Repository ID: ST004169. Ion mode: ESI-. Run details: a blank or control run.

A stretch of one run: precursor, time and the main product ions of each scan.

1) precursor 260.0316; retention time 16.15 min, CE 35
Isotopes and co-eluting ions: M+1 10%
190.0145 (rel. 1.00)  206.0099 (rel. 0.02)  217.0256 (rel. 0.37)  260.0335 (rel. 0.02)

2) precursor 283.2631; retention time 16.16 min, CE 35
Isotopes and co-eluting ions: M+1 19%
190.0144 (rel. 0.01)  206.0102 (rel. 0.01)  227.0198 (rel. 0.01)  229.0246 (rel. 0.01)  239.2016 (rel. 0.01)  256.0374 (rel. 0.03)  283.2631 (rel. 1.00)

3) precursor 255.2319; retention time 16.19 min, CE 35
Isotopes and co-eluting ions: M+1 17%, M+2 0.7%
254.9185 (rel. 0.01)  255.2319 (rel. 1.00)  255.2867 (rel. 0.01)

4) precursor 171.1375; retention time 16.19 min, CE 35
59.0122 (rel. 0.02)  96.9585 (rel. 0.03)  111.0801 (rel. 0.05)  127.0750 (rel. 0.10)  127.1114 (rel. 0.07)  142.9637 (rel. 0.03)  144.0188 (rel. 0.15)  145.0028 (rel. 0.02)  153.0912 (rel. 0.05)  171.1376 (rel. 1.00)

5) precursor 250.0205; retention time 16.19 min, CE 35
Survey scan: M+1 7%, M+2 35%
93.0080 (rel. 0.08)  109.0028 (rel. 0.18)  136.9978 (rel. 0.09)  166.0531 (rel. 0.15)  180.0038 (rel. 1.00)  180.0287 (rel. 0.22)  206.0094 (rel. 0.07)  207.0146 (rel. 0.13)  207.0413 (rel. 0.07)  222.0526 (rel. 0.08)

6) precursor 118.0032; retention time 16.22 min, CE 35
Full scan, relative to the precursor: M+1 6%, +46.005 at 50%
52.9802 (rel. 0.01)  59.0124 (rel. 0.02)  65.9971 (rel. 0.08)  72.0076 (rel. 0.01)  73.0278 (rel. 0.02)  74.0232 (rel. 0.03)  74.0313 (rel. 0.03)  94.9916 (rel. 0.03)  105.0370 (rel. 0.01)  118.0033 (rel. 1.00)

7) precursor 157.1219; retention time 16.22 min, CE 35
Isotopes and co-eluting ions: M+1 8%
83.0122 (rel. 0.01)  90.9699 (rel. 0.06)  102.0082 (rel. 0.16)  111.0802 (rel. 0.01)  113.0192 (rel. 0.01)  113.0592 (rel. 0.04)  113.0952 (rel. 0.01)  130.0031 (rel. 0.04)  130.0395 (rel. 0.01)  157.1220 (rel. 1.00)

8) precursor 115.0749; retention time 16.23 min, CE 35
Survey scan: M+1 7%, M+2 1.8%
59.0125 (rel. 0.03)  71.0123 (rel. 0.03)  71.0488 (rel. 0.20)  72.0440 (rel. 0.02)  74.0233 (rel. 0.03)  74.9924 (rel. 0.03)  89.0131 (rel. 0.01)  97.0279 (rel. 0.02)  98.0231 (rel. 0.02)  115.0749 (rel. 1.00)

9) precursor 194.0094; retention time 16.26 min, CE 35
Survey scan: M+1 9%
65.9971 (rel. 0.91)  90.0082 (rel. 0.02)  102.0083 (rel. 0.40)  124.0031 (rel. 0.03)  124.0137 (rel. 0.03)  142.0032 (rel. 0.04)  149.9930 (rel. 0.02)  164.0114 (rel. 0.03)  166.0143 (rel. 0.04)  194.0094 (rel. 1.00)

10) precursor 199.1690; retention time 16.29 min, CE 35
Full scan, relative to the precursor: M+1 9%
102.0084 (rel. 0.04)  126.0084 (rel. 0.07)  137.0951 (rel. 0.03)  154.0032 (rel. 0.05)  154.9582 (rel. 0.02)  155.1062 (rel. 0.12)  172.0131 (rel. 0.02)  173.0098 (rel. 0.03)  181.9981 (rel. 0.28)  199.1689 (rel. 1.00)

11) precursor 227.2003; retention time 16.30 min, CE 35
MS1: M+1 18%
102.0081 (rel. 0.03)  128.9388 (rel. 0.03)  135.0294 (rel. 0.03)  140.0083 (rel. 0.03)  156.0303 (rel. 0.05)  157.9981 (rel. 0.03)  172.0135 (rel. 0.04)  183.0298 (rel. 0.06)  201.0041 (rel. 0.08)  227.2006 (rel. 1.00)

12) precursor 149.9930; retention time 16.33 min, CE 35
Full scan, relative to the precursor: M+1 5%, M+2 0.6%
85.8764 (rel. 0.01)  97.9864 (rel. 0.04)  106.0031 (rel. 0.73)  121.9982 (rel. 0.15)  149.9926 (rel. 1.00)

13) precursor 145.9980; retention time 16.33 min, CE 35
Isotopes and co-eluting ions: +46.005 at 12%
59.0122 (rel. 0.04)  61.9868 (rel. 0.08)  65.9970 (rel. 1.00)  67.0004 (rel. 0.03)  74.0230 (rel. 0.06)  87.0070 (rel. 0.06)  102.0081 (rel. 0.09)  118.0036 (rel. 0.02)  118.0283 (rel. 0.04)  145.9982 (rel. 0.49)

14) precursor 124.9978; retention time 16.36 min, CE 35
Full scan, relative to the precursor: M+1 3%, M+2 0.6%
65.9165 (rel. 0.01)  66.0012 (rel. 0.01)  81.0080 (rel. 0.01)  124.9978 (rel. 1.00)

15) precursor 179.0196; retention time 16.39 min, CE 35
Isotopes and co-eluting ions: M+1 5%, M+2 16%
65.0131 (rel. 1.00)  65.9970 (rel. 0.55)  87.0073 (rel. 0.04)  93.0080 (rel. 0.05)  108.0188 (rel. 0.19)  109.0028 (rel. 0.85)  136.0137 (rel. 0.50)  152.0086 (rel. 0.06)  161.9931 (rel. 0.04)  179.0219 (rel. 0.09)

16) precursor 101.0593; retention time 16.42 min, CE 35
56.9944 (rel. 0.17)  58.0283 (rel. 0.03)  60.0075 (rel. 0.01)  60.9917 (rel. 0.33)  72.9916 (rel. 0.01)  73.0280 (rel. 0.02)  73.0395 (rel. 0.01)  73.9950 (rel. 0.01)  99.0413 (rel. 0.02)  101.0593 (rel. 1.00)

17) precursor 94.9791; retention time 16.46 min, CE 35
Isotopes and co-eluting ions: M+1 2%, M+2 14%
76.9686 (rel. 1.00)  94.9791 (rel. 0.66)

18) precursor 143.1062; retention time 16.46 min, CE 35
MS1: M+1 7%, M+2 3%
73.0280 (rel. 0.03)  83.0486 (rel. 0.01)  87.0073 (rel. 0.02)  97.0644 (rel. 0.02)  99.0437 (rel. 0.05)  99.0803 (rel. 0.02)  99.9243 (rel. 0.02)  100.0025 (rel. 0.06)  125.0592 (rel. 0.03)  143.1062 (rel. 1.00)

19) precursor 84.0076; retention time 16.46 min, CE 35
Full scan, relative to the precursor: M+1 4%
50.9029 (rel. 0.33)  84.0076 (rel. 1.00)

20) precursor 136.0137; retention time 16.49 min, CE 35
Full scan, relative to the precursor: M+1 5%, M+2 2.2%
65.0131 (rel. 0.33)  65.9971 (rel. 0.78)  93.0080 (rel. 0.12)  109.0028 (rel. 0.05)  109.9406 (rel. 0.21)  136.0138 (rel. 1.00)

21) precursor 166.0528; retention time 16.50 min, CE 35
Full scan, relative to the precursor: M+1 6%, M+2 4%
68.9942 (rel. 0.01)  79.9559 (rel. 0.30)  80.9637 (rel. 0.02)  90.0083 (rel. 0.02)  97.0029 (rel. 0.01)  166.0530 (rel. 1.00)

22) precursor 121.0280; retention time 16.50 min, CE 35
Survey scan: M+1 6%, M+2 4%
65.9971 (rel. 0.15)  66.0333 (rel. 0.01)  67.0004 (rel. 0.01)  71.0122 (rel. 0.01)  71.1030 (rel. 0.01)  76.9689 (rel. 0.01)  93.0332 (rel. 0.10)  94.0283 (rel. 0.06)  94.9916 (rel. 0.29)  121.0281 (rel. 1.00)

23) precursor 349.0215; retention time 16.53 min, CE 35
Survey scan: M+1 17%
157.0143 (rel. 0.07)  165.0193 (rel. 1.00)  190.0143 (rel. 0.08)  206.0094 (rel. 0.04)  266.0211 (rel. 0.10)  293.0323 (rel. 0.14)  294.0157 (rel. 0.23)  321.0266 (rel. 0.10)  349.0205 (rel. 0.28)

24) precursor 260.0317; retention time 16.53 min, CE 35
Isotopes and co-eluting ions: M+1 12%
190.0146 (rel. 1.00)  206.0093 (rel. 0.02)  217.0257 (rel. 0.38)  260.0322 (rel. 0.03)

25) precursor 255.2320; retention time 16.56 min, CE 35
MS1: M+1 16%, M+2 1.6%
254.9186 (rel. 0.01)  255.1753 (rel. 0.01)  255.2321 (rel. 1.00)  255.2868 (rel. 0.01)

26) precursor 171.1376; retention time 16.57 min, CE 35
89.0133 (rel. 0.03)  96.9585 (rel. 0.05)  111.0799 (rel. 0.05)  127.0751 (rel. 0.11)  127.1114 (rel. 0.06)  130.0861 (rel. 0.03)  144.0188 (rel. 0.14)  145.0028 (rel. 0.02)  153.0905 (rel. 0.05)  171.1377 (rel. 1.00)

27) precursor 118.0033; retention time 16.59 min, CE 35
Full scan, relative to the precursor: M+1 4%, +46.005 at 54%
59.0123 (rel. 0.02)  63.0943 (rel. 0.01)  65.9971 (rel. 0.09)  69.0927 (rel. 0.01)  72.0078 (rel. 0.01)  73.0279 (rel. 0.01)  74.0233 (rel. 0.03)  74.0312 (rel. 0.03)  94.9916 (rel. 0.04)  118.0032 (rel. 1.00)

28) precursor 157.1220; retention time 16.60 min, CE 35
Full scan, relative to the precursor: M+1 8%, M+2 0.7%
74.9923 (rel. 0.01)  83.0122 (rel. 0.01)  90.9699 (rel. 0.06)  97.0642 (rel. 0.01)  102.0083 (rel. 0.16)  113.0593 (rel. 0.04)  113.0955 (rel. 0.01)  130.0032 (rel. 0.04)  139.0749 (rel. 0.01)  157.1220 (rel. 1.00)

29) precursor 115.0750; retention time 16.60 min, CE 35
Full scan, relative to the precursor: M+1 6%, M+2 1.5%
59.0125 (rel. 0.05)  71.0122 (rel. 0.03)  71.0487 (rel. 0.19)  72.0441 (rel. 0.02)  74.0232 (rel. 0.02)  74.9924 (rel. 0.04)  89.0130 (rel. 0.02)  97.0280 (rel. 0.03)  98.0232 (rel. 0.03)  115.0749 (rel. 1.00)

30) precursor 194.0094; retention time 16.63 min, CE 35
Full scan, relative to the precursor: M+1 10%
65.9971 (rel. 0.82)  90.0083 (rel. 0.02)  102.0083 (rel. 0.38)  124.0024 (rel. 0.03)  124.0136 (rel. 0.02)  142.0031 (rel. 0.02)  149.9928 (rel. 0.03)  164.0113 (rel. 0.03)  166.0145 (rel. 0.05)  194.0094 (rel. 1.00)

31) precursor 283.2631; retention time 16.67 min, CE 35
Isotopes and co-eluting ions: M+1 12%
135.9434 (rel. 0.01)  190.0161 (rel. 0.01)  239.2007 (rel. 0.01)  256.0369 (rel. 0.04)  283.2630 (rel. 1.00)

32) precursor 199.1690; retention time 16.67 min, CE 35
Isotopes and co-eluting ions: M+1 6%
102.0080 (rel. 0.03)  117.0078 (rel. 0.03)  126.0083 (rel. 0.08)  154.0033 (rel. 0.07)  154.9582 (rel. 0.03)  155.1062 (rel. 0.11)  172.0133 (rel. 0.03)  173.0094 (rel. 0.02)  181.9982 (rel. 0.27)  199.1690 (rel. 1.00)

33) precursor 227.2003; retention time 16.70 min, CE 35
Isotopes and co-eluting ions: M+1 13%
102.0081 (rel. 0.03)  128.9386 (rel. 0.04)  140.0084 (rel. 0.03)  156.0303 (rel. 0.04)  157.9983 (rel. 0.03)  172.0138 (rel. 0.05)  183.0296 (rel. 0.04)  199.0245 (rel. 0.03)  201.0042 (rel. 0.06)  227.2006 (rel. 1.00)

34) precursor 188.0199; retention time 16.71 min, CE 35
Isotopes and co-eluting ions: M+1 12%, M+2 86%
65.0131 (rel. 0.18)  65.9971 (rel. 0.17)  90.0083 (rel. 0.08)  117.0078 (rel. 0.12)  118.0033 (rel. 1.00)  126.0992 (rel. 0.06)  145.0143 (rel. 0.08)  148.9607 (rel. 0.11)  160.0138 (rel. 0.23)  161.0092 (rel. 0.50)

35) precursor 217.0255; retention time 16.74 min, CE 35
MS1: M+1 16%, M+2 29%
190.0145 (rel. 1.00)  198.9042 (rel. 0.05)  217.0255 (rel. 0.26)

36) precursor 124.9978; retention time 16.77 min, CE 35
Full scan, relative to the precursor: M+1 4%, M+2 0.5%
81.0077 (rel. 0.01)  124.9978 (rel. 1.00)

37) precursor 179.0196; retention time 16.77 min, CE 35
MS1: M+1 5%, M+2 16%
65.0131 (rel. 1.00)  65.9971 (rel. 0.53)  87.0072 (rel. 0.03)  93.0079 (rel. 0.04)  108.0188 (rel. 0.19)  109.0028 (rel. 0.83)  136.0137 (rel. 0.49)  152.0086 (rel. 0.06)  161.0438 (rel. 0.03)  179.0217 (rel. 0.09)

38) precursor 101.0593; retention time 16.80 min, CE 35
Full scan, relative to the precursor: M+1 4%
56.9943 (rel. 0.18)  57.0331 (rel. 0.01)  58.0283 (rel. 0.02)  60.0078 (rel. 0.01)  60.9917 (rel. 0.29)  72.9916 (rel. 0.01)  73.0279 (rel. 0.03)  80.0105 (rel. 0.01)  99.0410 (rel. 0.02)  101.0593 (rel. 1.00)

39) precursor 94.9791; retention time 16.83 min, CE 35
76.9686 (rel. 1.00)  94.9792 (rel. 0.66)

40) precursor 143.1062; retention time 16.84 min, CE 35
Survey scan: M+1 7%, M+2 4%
73.0280 (rel. 0.02)  83.0487 (rel. 0.02)  87.0071 (rel. 0.02)  97.0643 (rel. 0.02)  99.0436 (rel. 0.06)  99.0801 (rel. 0.03)  99.9242 (rel. 0.02)  100.0026 (rel. 0.06)  125.0592 (rel. 0.03)  143.1062 (rel. 1.00)

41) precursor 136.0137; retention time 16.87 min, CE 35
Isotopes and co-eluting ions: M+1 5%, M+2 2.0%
65.0131 (rel. 0.29)  65.9971 (rel. 0.74)  93.0080 (rel. 0.12)  109.0028 (rel. 0.04)  109.9405 (rel. 0.20)  136.0137 (rel. 1.00)

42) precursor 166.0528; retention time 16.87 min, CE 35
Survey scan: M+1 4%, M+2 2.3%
68.9944 (rel. 0.01)  79.9558 (rel. 0.31)  80.9637 (rel. 0.03)  90.0082 (rel. 0.02)  97.0030 (rel. 0.01)  121.0029 (rel. 0.01)  166.0528 (rel. 1.00)

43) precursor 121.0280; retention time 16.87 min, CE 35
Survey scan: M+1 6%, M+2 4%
65.9971 (rel. 0.15)  66.0332 (rel. 0.01)  76.0379 (rel. 0.01)  79.9559 (rel. 0.01)  93.0332 (rel. 0.09)  94.0284 (rel. 0.08)  94.9916 (rel. 0.30)  121.0281 (rel. 1.00)

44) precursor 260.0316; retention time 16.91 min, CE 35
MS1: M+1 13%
190.0145 (rel. 1.00)  206.0090 (rel. 0.02)  217.0256 (rel. 0.40)  260.0320 (rel. 0.03)

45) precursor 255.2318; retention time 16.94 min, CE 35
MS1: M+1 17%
254.9178 (rel. 0.01)  255.2320 (rel. 1.00)  255.2868 (rel. 0.01)

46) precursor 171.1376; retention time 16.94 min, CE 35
89.0128 (rel. 0.03)  96.9587 (rel. 0.05)  99.0799 (rel. 0.02)  111.0799 (rel. 0.05)  127.0750 (rel. 0.12)  127.1116 (rel. 0.06)  142.9637 (rel. 0.03)  144.0189 (rel. 0.12)  153.0908 (rel. 0.05)  171.1377 (rel. 1.00)

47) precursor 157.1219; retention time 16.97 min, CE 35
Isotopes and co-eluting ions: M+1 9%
59.0124 (rel. 0.01)  83.0122 (rel. 0.01)  90.9700 (rel. 0.06)  97.0642 (rel. 0.01)  102.0082 (rel. 0.14)  113.0186 (rel. 0.01)  113.0594 (rel. 0.04)  113.0956 (rel. 0.01)  130.0032 (rel. 0.03)  157.1220 (rel. 1.00)

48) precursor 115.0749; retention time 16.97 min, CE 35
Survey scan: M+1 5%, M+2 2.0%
59.0124 (rel. 0.03)  71.0123 (rel. 0.04)  71.0487 (rel. 0.20)  72.0440 (rel. 0.02)  74.0232 (rel. 0.03)  74.9924 (rel. 0.04)  89.0131 (rel. 0.02)  97.0281 (rel. 0.02)  98.0232 (rel. 0.03)  115.0749 (rel. 1.00)

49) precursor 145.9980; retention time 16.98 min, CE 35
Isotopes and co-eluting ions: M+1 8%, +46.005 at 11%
59.0123 (rel. 0.06)  61.9869 (rel. 0.11)  65.9971 (rel. 1.00)  84.0525 (rel. 0.03)  87.0071 (rel. 0.06)  90.9019 (rel. 0.02)  102.0081 (rel. 0.10)  102.0333 (rel. 0.02)  118.0285 (rel. 0.06)  145.9982 (rel. 0.54)

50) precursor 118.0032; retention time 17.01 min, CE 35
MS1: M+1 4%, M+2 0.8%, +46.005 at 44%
59.0124 (rel. 0.02)  65.9971 (rel. 0.09)  72.0076 (rel. 0.02)  73.0280 (rel. 0.02)  74.0232 (rel. 0.03)  74.0312 (rel. 0.02)  94.9917 (rel. 0.05)  95.9498 (rel. 0.01)  118.0033 (rel. 1.00)

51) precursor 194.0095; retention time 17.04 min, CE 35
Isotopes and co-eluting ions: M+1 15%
65.9971 (rel. 0.71)  102.0083 (rel. 0.35)  124.0024 (rel. 0.03)  124.0136 (rel. 0.02)  142.0034 (rel. 0.03)  149.9930 (rel. 0.04)  154.9582 (rel. 0.02)  164.0116 (rel. 0.03)  166.0141 (rel. 0.05)  194.0094 (rel. 1.00)

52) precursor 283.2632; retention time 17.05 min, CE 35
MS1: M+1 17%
135.9436 (rel. 0.01)  229.0257 (rel. 0.01)  256.0375 (rel. 0.03)  283.2631 (rel. 1.00)

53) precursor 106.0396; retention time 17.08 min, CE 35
52.0194 (rel. 0.01)  64.0178 (rel. 0.09)  65.0131 (rel. 0.17)  65.9968 (rel. 0.01)  66.9207 (rel. 0.01)  78.9841 (rel. 0.02)  106.0396 (rel. 1.00)

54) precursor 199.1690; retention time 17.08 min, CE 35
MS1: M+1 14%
126.0081 (rel. 0.06)  137.0960 (rel. 0.02)  145.0142 (rel. 0.02)  154.0033 (rel. 0.05)  154.9581 (rel. 0.03)  155.1063 (rel. 0.11)  172.0134 (rel. 0.02)  181.9981 (rel. 0.24)  183.0008 (rel. 0.02)  199.1691 (rel. 1.00)

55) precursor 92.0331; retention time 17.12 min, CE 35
59.9657 (rel. 0.03)  65.0130 (rel. 0.57)  65.0381 (rel. 0.03)  65.9971 (rel. 0.40)  73.0100 (rel. 0.03)  74.0225 (rel. 0.04)  74.9893 (rel. 0.23)  75.9888 (rel. 0.10)  76.9862 (rel. 0.04)  92.0330 (rel. 1.00)

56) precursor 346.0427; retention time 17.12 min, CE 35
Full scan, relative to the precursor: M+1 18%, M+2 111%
166.0531 (rel. 0.03)  179.0219 (rel. 0.03)  180.0301 (rel. 0.05)  190.0144 (rel. 0.20)  205.0260 (rel. 0.08)  206.0094 (rel. 0.37)  260.0327 (rel. 0.06)  276.0265 (rel. 1.00)  286.0103 (rel. 0.06)  319.0326 (rel. 0.08)

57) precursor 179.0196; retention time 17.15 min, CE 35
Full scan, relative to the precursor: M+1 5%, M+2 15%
65.0131 (rel. 1.00)  65.9970 (rel. 0.50)  87.0073 (rel. 0.04)  93.0079 (rel. 0.05)  108.0188 (rel. 0.19)  109.0028 (rel. 0.78)  136.0137 (rel. 0.49)  152.0087 (rel. 0.06)  161.9929 (rel. 0.04)  179.0215 (rel. 0.06)

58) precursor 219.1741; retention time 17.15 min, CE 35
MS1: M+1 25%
65.9970 (rel. 0.04)  106.0032 (rel. 0.03)  124.9976 (rel. 0.02)  136.0137 (rel. 0.03)  148.9977 (rel. 0.08)  149.9819 (rel. 0.03)  176.0086 (rel. 0.04)  193.0253 (rel. 0.02)  201.9881 (rel. 0.08)  219.1743 (rel. 1.00)

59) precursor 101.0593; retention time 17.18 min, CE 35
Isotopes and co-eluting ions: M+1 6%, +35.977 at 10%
56.9944 (rel. 0.16)  57.0330 (rel. 0.01)  58.0283 (rel. 0.02)  60.0076 (rel. 0.01)  60.9917 (rel. 0.28)  72.9916 (rel. 0.01)  73.0281 (rel. 0.03)  73.0391 (rel. 0.01)  99.0413 (rel. 0.02)  101.0593 (rel. 1.00)

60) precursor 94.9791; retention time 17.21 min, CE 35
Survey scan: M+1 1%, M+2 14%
76.9685 (rel. 1.00)  94.9792 (rel. 0.66)
